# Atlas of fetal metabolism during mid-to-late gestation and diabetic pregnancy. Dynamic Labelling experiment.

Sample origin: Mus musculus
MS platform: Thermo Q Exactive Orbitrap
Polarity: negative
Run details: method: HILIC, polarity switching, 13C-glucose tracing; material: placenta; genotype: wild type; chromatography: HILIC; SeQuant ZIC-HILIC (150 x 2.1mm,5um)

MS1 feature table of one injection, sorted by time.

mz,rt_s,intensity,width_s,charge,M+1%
989.3163,617,6.5e4,21,1,41
220.5035,617,5.5e4,17,-,-
625.1834,617,3.8e4,14,-,-
293.0437,617,3.7e4,14,-,-
210.9302,617,2.1e4,31,-,-
292.8902,617,1.8e4,31,-,-
246.8967,617,1.5e4,27,-,-
234.9199,617,1.5e4,24,-,-
122.0335,617,1.5e4,51,-,-
307.1497,617,1.3e4,24,-,-
131.0345,617,1.3e4,24,-,-
216.9271,617,1.2e4,27,-,-
286.8892,617,1.2e4,27,-,-
599.0942,617,1.2e4,28,-,-
226.9950,617,9.1e3,24,-,-
155.0697,617,9.0e3,31,-,-
232.9354,617,9.0e3,24,-,-
169.1218,617,7.5e3,20,-,-
83.0123,617,7.1e3,24,-,-
626.0489,620,1.5e5,17,1,32
362.0491,620,1.1e5,18,-,-
304.5400,620,7.9e4,17,-,-
648.0306,620,7.8e4,17,1,31
303.0350,620,5.7e4,17,-,-
208.9332,620,5.1e4,31,-,-
670.0123,620,3.9e4,17,-,-
632.0692,620,2.9e4,17,-,-
286.9108,620,2.8e4,27,-,-
629.0593,620,2.6e4,17,-,-
166.0598,620,2.2e4,64,-,-
691.9944,620,1.8e4,14,-,-
150.0405,620,1.8e4,14,-,-
651.0405,620,1.3e4,14,-,-
288.9076,620,1.2e4,24,-,-
359.8691,620,9.2e3,27,-,-
386.1805,620,8.2e3,27,-,-
504.9409,624,1.3e5,17,-,-
463.9966,624,1.2e5,18,-,-
526.9225,624,7.7e4,17,-,-
290.9664,624,6.4e4,17,-,-
485.9796,624,5.8e4,18,-,-
548.9041,624,3.8e4,17,-,-
507.9605,624,3.5e4,18,-,-
145.0502,624,2.3e4,44,-,-
210.9998,624,2.2e4,17,-,-
310.9006,624,1.1e4,27,-,-
282.9095,624,1.0e4,34,-,-
220.8857,624,9.6e3,27,-,-
113.0127,627,4.7e4,24,-,-
323.0272,627,2.9e4,14,-,-
274.8795,627,1.2e4,14,-,-
164.8937,631,2.6e4,33,-,-
236.8688,631,2.4e4,37,-,-
158.8914,631,2.3e4,14,-,-
186.0769,631,1.0e4,28,-,-
356.3854,634,1.9e5,14,-,-
85.0280,634,1.8e5,34,-,-
130.0210,634,1.4e5,31,-,-
162.8918,634,6.8e4,17,-,-
356.7197,634,5.8e4,17,3,54
86.0313,634,4.3e4,31,-,-
160.8909,634,4.3e4,17,-,-
546.0724,634,4.2e4,14,-,-
159.8922,634,3.7e4,17,-,-
156.8932,634,3.5e4,17,-,-
161.8924,634,2.7e4,14,-,-
191.0043,634,2.4e4,13,-,-
621.0348,634,1.9e4,14,-,-
557.0638,634,1.8e4,17,-,-
87.0347,634,1.6e4,20,-,-
136.8900,634,1.2e4,34,-,-
125.8986,634,1.1e4,34,-,-
116.9814,634,9.1e3,17,-,-
114.0172,637,1.6e5,17,-,-
340.9461,637,9.2e4,17,1,20
304.0595,637,7.7e4,20,-,-
230.9849,637,7.7e4,17,-,-
88.0106,637,6.8e4,17,-,-
427.0084,637,6.7e4,17,-,-
332.9589,637,5.6e4,20,-,-
191.0299,637,5.5e4,17,-,-
380.9386,637,4.5e4,17,-,-
250.9562,637,4.1e4,17,-,-
154.9969,637,3.9e4,17,-,-
376.9226,637,3.2e4,17,-,-
176.0175,637,3.0e4,20,-,-
310.9772,637,3.0e4,17,-,-
356.9199,637,2.8e4,17,-,-
114.9347,637,2.3e4,186,-,-
424.0875,637,2.3e4,17,-,-
424.0251,637,2.2e4,13,-,-
256.9642,637,1.9e4,13,-,-
525.9384,637,1.6e4,13,-,-
396.9121,637,1.5e4,13,-,-
197.9564,637,1.2e4,552,-,-
334.9656,637,1.2e4,13,-,-
145.9819,637,1.1e4,202,-,-
96.9911,637,1.1e4,360,-,-
72.9682,637,9.8e3,47,-,-
147.0282,641,1.2e5,23,1,20
405.0266,641,1.1e5,17,-,-
293.9958,641,8.4e4,17,-,-
274.9750,641,8.1e4,17,1,21
217.0147,641,7.2e4,17,-,-
130.9970,641,7.2e4,17,-,-
131.0244,641,6.2e4,27,-,-
402.0090,641,5.9e4,17,-,-
448.9903,641,5.7e4,13,-,-
169.0101,641,5.3e4,17,-,-
372.9688,641,5.2e4,17,-,-
148.9815,641,4.2e4,17,-,-
354.9406,641,3.8e4,17,-,-
503.9567,641,3.6e4,13,-,-
386.0315,641,3.5e4,20,-,-
115.0206,641,3.1e4,17,-,-
228.9740,641,3.1e4,13,-,-
446.9100,641,2.6e4,20,-,-
150.9996,641,2.0e4,13,-,-
103.0385,641,2.0e4,44,-,-
131.0346,641,1.9e4,27,-,-
672.1102,641,1.6e4,17,-,-
111.0104,641,1.5e4,13,-,-
269.2111,641,1.3e4,209,-,-
175.0232,644,6.3e4,23,-,-
157.0127,644,3.7e4,17,-,-
205.0337,644,2.6e4,13,-,-
94.9759,644,1.9e4,211,-,-
146.9858,644,1.3e4,640,-,-
130.0312,644,1.3e4,13,-,-
226.1073,644,8.8e3,16,-,-
141.0541,644,7.8e3,26,-,-
345.0071,647,1.8e5,16,-,-
304.0772,647,1.8e5,16,-,-
740.1842,647,1.7e5,16,1,37
360.9690,647,1.3e5,16,1,20
286.0669,647,9.6e4,16,-,-
369.5880,647,9.5e4,16,-,-
259.0212,647,5.6e4,20,-,-
326.0591,647,3.5e4,13,-,-
168.9890,647,3.3e4,20,-,-
155.1061,647,1.2e4,576,-,-
171.9989,647,1.1e4,23,-,-
131.0698,647,9.1e3,262,-,-
260.8912,650,7.6e4,20,-,-
240.8695,650,5.3e4,26,-,-
238.9091,650,5.2e4,20,-,-
615.0892,650,4.5e4,23,-,-
267.9615,650,4.2e4,20,-,-
238.8687,650,4.1e4,26,-,-
237.8697,650,3.9e4,47,-,-
234.8708,650,3.4e4,47,-,-
366.9890,650,3.3e4,13,-,-
363.9791,650,2.5e4,16,-,-
239.8700,650,2.5e4,40,-,-
242.8716,650,2.4e4,40,-,-
220.8984,650,2.3e4,30,-,-
354.8937,650,2.3e4,16,-,-
276.8650,650,1.3e4,16,-,-
169.9835,650,1.1e4,13,-,-
166.9735,654,6.6e4,23,-,-
286.9326,654,4.6e4,23,-,-
554.0840,654,4.5e4,16,-,-
308.9146,654,2.7e4,23,-,-
145.0126,654,1.8e4,33,-,-
330.8965,654,1.7e4,20,-,-
131.0346,654,1.6e4,30,-,-
194.8948,654,1.3e4,34,-,-
116.9225,654,1.3e4,34,-,-
176.9342,654,8.6e3,26,-,-
304.8995,660,3.8e4,166,-,-
132.9218,660,3.5e4,384,-,-
386.8450,660,1.2e4,106,-,-
335.8989,660,7.5e3,23,-,-
306.0751,664,5.1e4,16,-,-
368.9974,664,3.6e4,20,-,-
223.1162,664,2.0e4,13,-,-
436.8420,664,1.5e4,106,-,-
156.0762,664,1.3e4,13,-,-
326.8499,664,1.1e4,112,-,-
372.0076,664,9.8e3,13,-,-
151.0497,664,9.6e3,38,-,-
260.8787,664,8.9e3,23,-,-
125.0956,664,8.9e3,17,-,-
144.0650,664,7.7e3,20,-,-
416.8401,667,3.4e4,119,-,-
370.8707,667,2.6e4,156,-,-
583.0993,667,2.2e4,14,-,-
258.9022,667,1.8e4,160,-,-
166.0453,667,1.5e4,92,-,-
282.9097,667,1.4e4,116,-,-
330.8787,667,1.4e4,102,-,-
220.8858,667,1.1e4,122,-,-
253.9258,667,8.4e3,21,-,-
169.1218,667,8.2e3,27,-,-
452.8164,667,8.1e3,24,-,-
204.9118,670,1.1e5,423,-,-
244.9044,670,1.0e5,173,-,-
400.8661,670,7.9e4,119,-,-
462.0647,670,3.5e4,14,-,-
230.5284,670,3.0e4,14,-,-
